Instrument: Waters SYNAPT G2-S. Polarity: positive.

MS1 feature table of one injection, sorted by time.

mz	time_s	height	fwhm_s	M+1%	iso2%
873.223	428	7.1e2	9	-	-
908.221	428	6.4e2	4	-	-
1022.251	428	5.8e2	1	-	-
471.072	428	5.0e2	1	-	-
799.219	428	4.8e2	2	-	-
799.210	429	4.6e2	4	-	-
1130.260	429	4.3e2	3	56	-
255.129	430	4.2e2	2	-	-
279.128	430	5.0e2	17	-	-
1096.274	430	4.6e2	6	-	-
876.226	430	4.3e2	3	-	-
129.034	430	6.5e2	8	-	-
349.101	430	6.2e2	12	-	-
284.319	431	4.0e2	5	-	-
103.020	432	4.8e2	10	-	-
948.230	435	5.6e2	3	-	-
981.232	435	7.7e2	8	-	-
832.211	435	7.8e2	2	-	-
686.178	435	8.6e2	2	-	-
612.154	435	3.9e2	11	-	-
907.204	436	4.8e2	4	-	-
800.217	436	4.1e2	1	-	-
833.211	437	6.6e2	4	-	-
253.025	438	4.2e2	3	-	-
361.081	438	6.5e2	5	24	-
237.052	438	5.5e2	4	-	-
909.216	439	6.1e2	2	70	-
161.042	439	8.3e2	4	-	-
873.216	439	5.3e2	1	-	-
1096.274	439	4.2e2	3	-	-
611.154	440	6.1e2	3	-	-
908.210	440	7.7e2	3	-	-
982.230	440	8.0e2	5	-	-
471.072	440	4.4e2	2	-	-
980.236	441	7.1e2	4	-	-
980.231	442	8.5e2	21	-	-
104.999	442	4.4e2	6	-	-
455.100	442	4.5e2	13	33	-
263.098	442	6.9e2	3	-	-
761.191	443	4.9e2	4	-	-
